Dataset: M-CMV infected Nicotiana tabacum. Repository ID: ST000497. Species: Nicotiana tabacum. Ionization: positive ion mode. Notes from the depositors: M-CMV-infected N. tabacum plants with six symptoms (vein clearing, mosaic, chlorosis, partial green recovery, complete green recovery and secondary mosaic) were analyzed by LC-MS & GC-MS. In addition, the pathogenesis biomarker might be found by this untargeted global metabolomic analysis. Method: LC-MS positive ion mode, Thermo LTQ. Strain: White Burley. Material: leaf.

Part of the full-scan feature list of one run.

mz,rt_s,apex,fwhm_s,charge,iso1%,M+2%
242.3,117,2.7e4,2,-,-,-
154.0,117,1.5e4,3,-,-,-
408.1,117,1.3e4,4,1,44,-
292.1,117,8.2e3,2,-,-,-
195.2,118,4.3e4,5,-,-,-
260.1,118,2.5e4,2,1,27,-
361.3,118,8.9e3,3,-,-,-
374.2,118,1.3e4,2,-,-,-
270.2,118,1.3e4,4,-,-,-
284.2,119,3.3e4,5,-,-,-
224.2,119,2.0e4,7,-,-,-
385.1,119,1.5e4,2,-,-,-
370.1,120,1.1e4,2,-,-,-
448.0,120,1.0e4,2,-,-,-
339.2,120,3.2e4,2,1,22,-
285.2,121,9.2e3,9,-,-,-
348.1,121,3.9e4,2,1,24,-
347.4,121,1.4e4,2,-,-,-
353.2,121,1.2e4,3,1,39,-
449.3,122,2.2e4,2,-,-,-
310.1,122,1.2e4,5,-,-,-
212.2,122,4.1e4,2,-,-,-
178.1,122,2.3e4,6,-,-,-
250.3,122,1.2e4,3,-,-,-
306.2,122,8.0e3,3,-,-,-
268.2,123,1.0e4,3,-,-,-
140.1,123,9.5e3,8,-,-,-
188.1,124,1.6e4,10,-,-,-
80.2,124,9.8e3,7,-,-,-
111.1,124,7.5e3,46,-,-,-
218.1,125,1.6e4,3,-,-,-
414.0,125,9.1e3,6,-,-,-
293.4,125,1.6e4,2,-,-,-
264.1,125,8.8e3,3,-,-,-
585.6,125,8.2e3,2,1,29,-
385.1,126,3.0e4,2,1,15,-
461.1,126,2.9e4,2,1,42,-
257.1,126,2.2e4,2,-,-,-
238.2,126,1.5e4,3,-,-,-
166.1,126,4.4e4,2,-,-,-
256.2,126,9.9e3,9,-,-,-
235.1,127,4.3e4,2,-,-,-
296.1,128,3.5e4,2,1,27,-
155.2,128,3.3e4,2,-,-,-
156.2,128,9.9e3,7,-,-,-
332.2,128,1.6e4,2,1,26,-
364.4,128,1.2e4,2,-,-,-
387.3,128,9.7e3,3,-,-,-
247.2,128,7.5e3,4,-,-,-
252.0,129,4.4e4,2,1,27,-
230.1,129,1.4e4,3,-,-,-
475.4,129,1.1e4,2,1,29,-
337.3,129,8.3e3,3,-,-,-
212.1,129,3.9e4,2,-,-,-
229.1,129,2.6e4,2,-,-,-
370.0,129,1.7e4,4,-,-,-
228.2,129,1.3e4,3,-,-,-
281.2,129,9.9e3,16,-,-,-
222.2,129,9.8e3,18,-,-,-
355.1,129,8.4e3,3,-,-,-
370.2,130,1.3e4,4,-,-,-
526.6,130,8.7e3,4,-,-,-
146.1,131,2.0e4,5,-,-,-
208.1,131,1.7e4,3,-,-,-
351.6,131,8.0e3,6,-,-,-
324.1,132,1.1e4,4,-,-,-
301.2,132,3.9e4,5,-,-,-
158.2,132,1.8e4,4,-,-,-
486.0,132,7.5e3,5,-,-,-
245.1,132,2.1e4,2,-,-,-
483.3,132,8.1e3,2,-,-,-
246.1,132,8.0e3,11,-,-,-
439.1,133,1.9e4,2,1,44,-
438.4,133,1.1e4,3,-,-,-
447.0,133,7.6e3,3,-,-,-
290.2,133,8.9e3,3,-,-,-
298.2,134,2.0e4,2,-,-,-
307.2,134,1.5e4,4,-,-,-
312.2,134,1.1e4,6,-,-,-
490.2,134,2.4e4,2,1,35,10
303.5,134,2.1e4,2,-,-,-
294.1,134,1.3e4,3,-,-,-
600.0,134,1.0e4,2,-,-,-
514.6,134,8.9e3,3,-,-,-
248.1,134,7.7e3,7,-,-,-
890.3,134,4.5e4,2,1,80,-
889.4,134,3.9e4,2,-,-,-
441.0,134,3.8e4,2,1,38,-
518.1,134,2.4e4,2,1,37,-
681.4,134,2.4e4,2,-,-,-
192.3,134,2.3e4,2,-,-,-
682.4,134,2.2e4,2,1,29,-
341.1,134,1.8e4,3,-,-,-
684.3,134,1.4e4,2,1,65,-
648.2,134,1.3e4,2,-,-,-
686.3,134,1.1e4,2,-,-,-
504.0,134,1.1e4,2,-,-,-
647.5,134,1.0e4,3,-,-,-
515.0,134,8.7e3,2,-,-,-
282.2,134,8.4e3,2,-,-,-
836.4,134,8.0e3,2,-,-,-
231.3,135,1.9e4,3,-,-,-
486.8,135,1.8e4,3,-,-,-
680.5,135,1.1e4,3,-,-,-
503.1,135,7.7e3,3,-,-,-
413.2,135,3.9e4,2,-,-,-
367.3,135,3.4e4,2,1,19,-
417.2,135,1.5e4,2,-,-,-
412.4,135,1.1e4,2,-,-,-
362.1,135,8.9e3,2,-,-,-
361.4,135,8.4e3,4,-,-,-
436.1,135,8.1e3,1,-,-,-
502.2,135,7.9e3,3,-,-,-
483.0,136,3.6e4,2,-,-,-
431.1,136,1.8e4,2,1,13,-
508.0,136,1.4e4,2,-,-,-
289.1,136,1.2e4,2,-,-,-
249.1,136,8.9e3,5,-,-,-
666.3,136,8.6e3,2,-,-,-
403.5,136,7.5e3,2,-,-,-
385.3,136,1.7e4,2,1,29,-
408.3,136,1.2e4,2,-,-,-
334.7,136,8.2e3,3,-,-,-
264.0,137,1.2e4,11,-,-,-
276.2,137,8.1e3,4,-,-,-
442.7,138,2.3e4,3,1,16,-
252.1,138,7.8e3,6,-,-,-
284.2,138,7.7e3,5,-,-,-
882.7,138,1.2e4,2,1,65,18
256.2,139,3.8e4,2,1,21,-
303.4,139,2.4e4,4,-,-,-
103.1,139,1.4e4,58,-,-,-
351.6,139,1.0e4,4,-,-,-
409.0,139,8.6e3,2,-,-,-
236.1,140,1.4e4,5,-,-,-
726.5,140,1.4e4,2,1,49,-
407.3,140,1.3e4,2,-,-,-
408.2,140,1.1e4,3,-,-,-
599.5,140,4.1e4,1,1,31,9
208.1,140,2.1e4,3,-,-,-
296.0,140,1.3e4,6,-,-,-
550.3,140,1.0e4,2,-,-,-
213.1,140,1.2e4,19,-,-,-
564.5,140,1.2e4,3,1,33,-
387.1,141,2.5e4,2,1,33,19
312.2,141,8.7e3,4,-,-,-
668.3,141,8.0e3,6,-,-,-
231.2,141,2.6e4,2,-,-,-
342.2,141,1.2e4,2,-,-,-
239.2,142,9.0e3,22,-,-,-
323.2,142,3.3e4,2,-,-,-
286.3,143,1.2e4,11,-,-,-
85.0,144,2.1e4,24,-,-,-
310.2,144,9.9e3,10,-,-,-
442.0,144,4.4e4,2,1,12,-
152.1,144,3.7e4,3,-,-,-
442.7,144,2.4e4,3,-,-,-
882.7,144,9.2e3,2,1,68,-
265.2,144,9.1e3,5,-,-,-
482.4,144,9.0e3,2,-,-,-
194.2,145,1.7e4,4,-,-,-
796.7,145,7.6e3,3,1,62,-
292.4,145,2.8e4,10,-,-,-
340.1,145,9.4e3,3,-,-,-
353.3,145,7.7e3,3,-,-,-
416.3,146,7.7e3,3,-,-,-
182.1,146,3.4e4,13,-,-,-
583.8,146,3.4e4,5,1,17,6
389.5,146,2.9e4,4,1,36,-
509.4,146,2.5e4,2,1,23,8
504.0,146,2.5e4,2,1,25,-
219.1,146,1.2e4,4,-,-,-
486.8,146,9.2e3,3,-,-,-
340.3,146,7.6e3,3,-,-,-
268.1,147,1.4e4,15,-,-,-
446.1,147,1.3e4,13,1,39,-
177.1,147,8.1e3,21,-,-,-
395.2,147,8.0e3,25,-,-,-
172.1,147,1.9e4,23,-,-,-
90.1,147,1.7e4,26,-,-,-
173.1,147,1.3e4,24,-,-,-
376.4,147,1.0e4,3,-,-,-
440.8,147,7.7e3,3,-,-,-
272.3,148,1.6e4,2,-,-,-
80.2,148,9.4e3,2,-,-,-
307.4,148,9.1e3,3,-,-,-
242.2,148,8.9e3,6,-,-,-
308.2,148,7.8e3,4,-,-,-
192.2,148,1.6e4,4,-,-,-
564.6,148,1.5e4,2,1,40,-
568.6,148,8.0e3,3,-,-,-
725.2,148,2.2e4,1,-,-,-
453.8,148,1.4e4,2,-,-,-
730.3,148,1.2e4,2,-,-,-
371.2,149,3.2e4,3,-,-,-
416.4,149,1.2e4,3,-,-,-
262.2,149,9.9e3,3,-,-,-
519.0,149,8.2e3,3,-,-,-
395.1,149,7.7e3,3,-,-,-
496.5,149,2.2e4,2,-,-,-
